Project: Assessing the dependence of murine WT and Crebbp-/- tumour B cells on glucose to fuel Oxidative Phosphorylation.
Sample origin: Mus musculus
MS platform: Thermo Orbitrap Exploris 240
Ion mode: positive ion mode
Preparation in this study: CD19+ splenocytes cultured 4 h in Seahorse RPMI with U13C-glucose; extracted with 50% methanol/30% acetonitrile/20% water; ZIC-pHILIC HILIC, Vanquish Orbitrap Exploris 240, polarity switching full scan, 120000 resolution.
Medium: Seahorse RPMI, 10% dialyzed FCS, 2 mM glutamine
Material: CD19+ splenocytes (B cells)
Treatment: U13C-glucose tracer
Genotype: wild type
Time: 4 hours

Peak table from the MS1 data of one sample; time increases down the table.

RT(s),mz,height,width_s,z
647,828.591,1.2e5,21,-
647,206.139,4.3e4,63,-
648,710.508,1.6e5,26,-
648,714.810,1.1e5,20,-
648,779.793,7.7e4,26,-
648,297.917,6.7e4,113,-
649,621.319,1.9e5,45,-
649,424.187,5.0e4,99,-
649,706.226,4.0e4,14,-
650,714.727,1.1e5,16,-
651,827.922,1.9e5,45,-
651,714.476,8.0e4,13,2
652,710.651,8.0e4,21,-
653,203.007,1.8e5,203,-
653,621.695,1.0e5,11,-
653,714.560,1.0e5,13,3
653,342.202,4.1e4,110,-
654,621.444,2.1e5,26,-
654,779.610,1.2e5,10,-
654,779.702,8.5e4,13,-
655,95.061,9.5e5,95,-
655,118.086,9.1e5,13,-
655,100.112,2.2e5,468,-
655,172.133,1.1e5,364,-
655,247.094,7.9e4,80,-
655,482.405,4.2e4,59,-
656,828.257,2.1e5,47,-
657,298.187,5.7e4,14,-
658,142.948,2.3e5,197,-
659,95.061,8.0e5,7,-
659,212.088,2.8e5,43,-
659,714.643,1.2e5,16,-
660,189.160,4.7e5,10,1
660,779.428,6.5e4,20,-
661,220.925,1.1e5,175,-
661,369.250,5.1e4,13,-
662,354.036,1.7e5,153,-
662,177.958,9.4e4,151,-
663,212.090,1.9e5,11,-
663,332.041,4.1e4,126,-
664,175.133,4.7e4,64,-
665,316.162,4.2e4,116,-
666,118.086,8.6e5,18,-
666,95.061,8.4e5,14,-
666,179.128,5.6e4,13,-
666,201.112,4.4e4,287,-
666,149.023,4.3e4,35,-
667,621.194,1.8e5,9,-
667,357.250,1.4e5,15,1
667,779.519,7.9e4,4,-
667,100.078,4.2e4,8,-
668,194.085,7.7e5,9,-
668,486.281,7.9e4,105,-
668,228.232,4.0e4,190,-
670,621.820,6.2e4,8,-
670,604.088,4.8e4,6,-
670,303.921,4.3e4,107,-
671,223.955,5.2e4,195,-
672,382.201,1.4e5,119,-
674,176.924,5.2e4,120,-
676,212.108,4.8e4,10,-
677,194.085,7.6e5,8,-
677,212.104,1.3e5,17,-
678,714.476,5.0e4,7,-
678,243.158,4.4e4,10,-
680,133.097,1.5e5,14,-
680,212.052,5.0e4,56,-
681,194.085,7.1e5,4,-
681,706.226,4.8e4,8,-
683,195.968,4.0e4,150,-
684,467.978,3.9e4,57,-
686,315.159,2.8e5,219,-
686,706.083,4.6e4,11,-
687,118.086,7.8e5,7,-
687,331.002,4.0e4,145,-
688,621.444,1.3e5,7,-
688,212.079,4.1e4,22,-
691,194.085,9.2e5,11,-
691,383.218,7.3e5,502,-
691,228.196,5.9e5,500,1
691,276.196,5.4e5,394,-
691,186.124,3.1e5,447,-
691,709.648,1.1e5,7,-
691,226.180,1.0e5,40,-
691,338.342,7.6e4,78,-
691,425.363,7.5e4,5,-
691,827.755,7.3e4,9,-
691,316.285,6.3e4,14,-
691,299.258,5.5e4,55,-
691,286.201,4.8e4,24,-
691,283.227,4.7e4,31,-
691,621.820,4.6e4,38,-
691,370.186,4.1e4,34,-
691,227.103,4.1e4,108,-
691,388.342,4.0e4,12,-
691,330.264,3.9e4,20,-
692,118.086,6.6e5,8,-
692,621.068,4.4e4,23,-
693,212.090,2.7e5,18,-
694,272.113,3.8e4,218,-
695,201.973,9.8e4,158,-
698,370.001,5.8e4,129,-
698,242.907,4.0e4,155,-
699,118.086,6.4e5,6,-
699,149.023,3.9e4,8,-
700,348.019,4.1e4,129,-
701,194.085,7.3e5,4,-
701,198.906,6.3e4,135,-
703,118.086,6.5e5,7,-
708,255.098,9.0e4,16,-
709,194.085,7.2e5,8,-
709,217.950,1.2e5,158,-
712,239.932,4.4e4,135,-
713,194.085,7.4e5,7,-
713,261.121,1.0e5,105,-
714,246.181,5.7e5,13,1
716,827.756,4.4e4,10,-
718,212.098,4.6e5,11,-
723,212.090,2.8e5,17,-
724,95.061,7.8e5,48,-
724,118.086,6.9e5,38,-
726,621.695,4.2e4,13,-
729,212.107,6.9e4,7,-
729,77.070,4.6e4,61,-
730,92.071,8.3e4,233,-
730,432.014,3.8e4,67,-
731,147.113,2.1e5,12,-
731,175.133,5.2e4,47,-
732,130.086,6.8e4,25,-
733,358.201,1.1e5,12,-
734,407.191,5.2e4,17,-
735,828.257,8.1e4,17,-
737,354.024,4.9e4,92,-
738,407.192,4.8e4,24,-
739,95.061,7.9e5,39,-
739,828.591,5.8e4,7,-
739,124.041,3.9e4,11,-
741,212.111,4.4e4,27,-
742,252.049,4.4e4,26,-
743,175.119,8.1e5,4,-
744,209.069,4.1e4,40,-
745,621.444,1.3e5,6,-
745,212.052,4.7e4,45,-
746,212.089,2.1e5,5,-
746,89.071,5.1e4,169,-
747,212.054,4.5e4,26,-
747,343.666,4.4e4,36,-
748,212.089,2.5e5,22,-
749,176.122,6.2e5,4,-
750,123.040,2.4e5,138,-
751,128.082,1.1e5,275,-
752,212.089,2.3e5,4,-
752,621.319,7.5e4,7,-
753,387.210,1.4e5,14,-
753,175.113,1.1e5,13,-
753,175.112,6.6e4,5,-
753,621.569,6.4e4,8,-
754,158.092,8.7e4,14,-
754,828.758,4.0e4,8,-
755,176.116,2.6e5,14,-
755,197.101,1.3e5,10,-
755,710.221,1.3e5,7,-
755,376.018,4.0e4,16,-
755,157.108,3.9e4,10,-
756,130.098,9.6e4,15,-
757,175.114,1.4e5,11,-
757,597.295,6.3e4,14,-
758,177.123,7.6e4,13,-
758,710.508,6.1e4,13,-
758,621.695,5.9e4,18,-
758,127.098,4.8e4,15,-
759,388.203,4.0e4,14,-
760,118.086,6.5e5,17,-
760,212.090,2.4e5,13,-
760,98.071,1.2e5,4,-
760,238.643,8.3e4,45,-
760,621.444,6.9e4,13,-
761,176.092,8.1e4,317,-
766,114.066,4.5e4,16,-
770,97.991,2.7e5,171,-
771,407.187,4.5e4,11,-
772,95.061,8.1e5,12,-
773,194.085,9.3e5,25,-
773,118.086,7.2e5,17,-
774,175.123,1.8e5,148,-
775,164.067,3.9e4,50,-
779,137.984,6.6e4,105,-
780,212.088,2.8e5,21,-
781,292.643,5.0e4,56,-
782,125.038,4.9e4,185,-
783,621.444,7.2e4,31,-
784,194.085,8.8e5,11,-
784,95.061,7.8e5,64,-
784,212.114,4.3e4,17,-
784,101.095,4.3e4,25,-
784,301.648,4.1e4,35,-
786,275.091,9.7e4,172,-
787,123.040,2.4e5,136,1
787,407.187,5.5e4,7,-
789,139.018,1.9e5,272,-
790,97.040,4.9e4,52,-
792,122.006,7.1e4,188,-
792,828.424,5.2e4,29,-
794,432.888,4.4e4,91,-
794,252.049,3.9e4,28,-
795,827.922,4.7e4,6,-
798,212.082,5.1e4,6,-
798,212.052,4.8e4,74,-
799,291.069,1.1e5,200,-
799,709.648,4.1e4,10,-
800,119.090,5.0e4,54,-
804,161.107,3.2e5,21,-
804,194.085,8.2e5,23,-
804,118.086,6.5e5,57,-
807,251.054,5.7e4,131,-
807,314.179,4.2e4,42,-
808,169.097,3.8e4,73,-
809,447.161,5.5e4,127,-
812,476.197,3.9e4,63,-
813,710.365,5.4e4,16,-
814,212.099,6.3e5,9,-
816,212.089,2.7e5,31,-
816,283.165,5.1e4,127,-
816,280.984,4.9e4,105,-
818,194.085,7.7e5,5,-
818,212.137,6.1e4,28,-
819,343.165,1.9e5,105,-
819,274.057,7.1e4,176,-
819,206.117,4.0e4,28,-
822,212.088,2.5e5,9,-
824,209.069,4.5e4,89,-
824,229.155,4.0e4,131,-
825,252.049,5.0e4,65,-
826,161.107,2.8e5,47,-
826,175.133,4.8e4,57,-
829,343.666,5.7e4,30,-
829,827.923,4.5e4,24,-
831,212.053,4.9e4,21,-
832,709.935,1.2e5,10,-
832,175.133,3.8e4,8,-
833,313.934,6.3e4,108,-
833,311.945,5.6e4,90,-
833,331.945,4.2e4,169,-
834,212.089,3.2e5,41,-
835,461.139,5.6e4,74,-
836,212.089,2.7e5,18,-
836,223.116,4.1e4,141,-
836,155.990,3.9e4,84,-
837,194.085,9.0e5,5,-
837,346.982,6.6e4,102,-
837,179.990,4.4e4,106,-
839,421.174,7.0e4,137,-
839,126.055,5.1e4,44,-
842,274.944,5.7e4,69,-
842,621.444,4.5e4,7,-
843,194.085,8.1e5,6,-
843,250.994,5.3e4,96,-
844,257.968,5.5e4,72,-
845,95.061,7.0e5,4,-
845,450.011,4.3e4,84,-
845,172.153,4.1e4,22,-
846,101.095,5.1e4,17,-
846,545.999,5.0e4,93,-
847,397.686,1.6e5,99,-
848,503.230,8.6e4,39,-
848,119.040,7.1e4,76,-
848,206.117,4.4e4,14,-
849,274.994,7.5e4,96,-
850,212.090,2.7e5,26,-
850,193.095,1.5e5,128,-
851,194.085,8.8e5,10,-
851,454.870,5.1e4,99,-
851,512.735,5.0e4,83,-
852,212.101,3.0e5,38,-
852,122.598,1.1e5,131,-
853,197.017,9.2e4,110,-
855,445.165,5.4e5,133,-
855,198.001,9.7e4,105,-
855,335.158,5.7e4,141,-
856,143.040,5.6e4,72,-
856,407.187,5.0e4,45,-
857,212.098,7.8e5,8,1
857,405.200,3.6e5,270,-
857,511.733,2.7e5,110,-
857,256.984,5.7e4,102,-
858,96.957,1.1e5,194,-
858,828.257,4.2e4,25,-
860,97.991,2.8e5,105,-
860,215.094,1.3e5,7,1
860,406.203,8.9e4,149,-
860,378.901,4.9e4,77,-
860,174.001,4.8e4,62,-
861,194.085,8.4e5,9,1
861,118.086,7.4e5,25,-
861,290.123,2.7e5,238,-
861,214.102,6.7e4,49,-
861,710.365,4.5e4,8,-
862,250.051,6.3e5,136,-
862,290.035,1.1e5,193,-
862,446.169,8.4e4,126,-
862,212.138,5.5e4,34,-
862,72.081,4.5e4,154,-
863,502.728,1.8e5,103,1
864,216.066,7.3e4,83,-
864,375.938,5.6e4,94,-
865,351.938,1.1e5,98,-
866,297.960,6.8e4,66,-
866,710.078,5.9e4,13,-
869,406.691,4.6e5,110,-
869,273.960,1.1e5,93,-
869,398.186,3.9e4,28,-
871,171.149,2.6e5,250,-
871,512.235,1.3e5,48,-
871,656.253,6.2e4,88,-
871,291.127,4.8e4,115,-
872,397.184,4.6e5,111,-
872,215.094,1.4e5,35,-
872,407.193,1.1e5,51,-
872,162.929,1.1e5,90,-
873,235.080,2.9e5,215,-
873,601.288,8.8e4,61,-
874,374.904,1.0e5,73,-
874,339.621,6.6e4,58,-
875,212.053,4.8e4,36,-
876,600.284,3.2e5,107,-
877,118.086,6.2e5,6,-
877,828.257,4.0e4,29,-
878,356.007,6.3e4,36,-
878,219.983,4.5e4,55,-
880,120.972,5.8e4,33,-
880,212.139,4.8e4,19,-
880,828.090,3.8e4,20,-
881,212.088,2.4e5,26,-
881,162.929,1.7e5,22,-
881,376.018,4.5e4,32,-
882,474.234,6.7e4,33,-
883,194.085,8.0e5,7,-
885,128.954,7.2e5,10,-
886,242.907,4.4e4,34,-
886,256.059,1.2e5,30,-
886,218.949,1.1e5,25,-
886,362.898,9.0e4,18,-
886,238.898,4.5e4,37,-
886,222.920,4.3e4,25,-
886,395.999,3.9e4,19,-
887,263.146,3.2e5,117,-
887,236.073,1.8e5,145,-
887,296.926,1.3e5,29,-
887,213.101,8.1e4,8,-
887,260.880,5.5e4,19,-
887,407.187,4.3e4,9,-
889,136.950,4.8e4,30,-
890,212.101,2.1e5,12,-
890,340.041,5.8e4,11,-
890,340.916,4.2e4,30,-
891,95.061,7.9e5,70,-
892,202.922,2.8e5,22,-
892,164.930,2.3e5,25,-
892,226.937,1.5e5,16,-
892,186.944,1.5e5,24,1
893,268.893,2.5e5,17,-
893,296.052,1.8e5,21,-
893,308.886,1.6e5,12,-
893,362.023,1.6e5,15,-
893,292.908,1.1e5,14,-
893,284.921,5.1e4,13,-
893,258.097,4.3e4,102,-
893,424.024,4.1e4,16,-
894,186.912,2.2e5,17,-
894,226.904,2.2e5,11,-
894,180.964,1.4e5,14,-
894,250.892,8.3e4,11,-
894,140.972,8.1e4,20,-
894,290.884,7.3e4,8,-
894,332.869,5.7e4,9,-
894,480.822,5.6e4,9,-
894,462.147,4.6e4,51,-
894,184.920,4.6e4,14,-
894,204.923,4.3e4,16,-
895,484.896,1.6e5,9,-
895,374.858,1.2e5,10,-
895,402.016,1.1e5,10,-
895,312.908,9.2e4,9,-
895,398.873,8.1e4,12,-
895,546.793,6.6e4,8,-
895,306.903,5.4e4,11,-
895,467.988,5.0e4,9,-
895,356.856,4.0e4,11,-
896,118.086,6.4e5,73,-
896,212.098,4.2e5,5,1
896,212.102,1.6e5,14,-
896,266.897,1.4e5,10,-
896,358.880,1.1e5,10,-
896,464.845,7.7e4,9,-
896,286.928,6.9e4,8,-
896,440.830,6.3e4,9,-
896,530.816,5.6e4,8,1
896,414.850,5.5e4,10,-
896,460.841,5.3e4,8,-
896,444.851,5.2e4,9,-
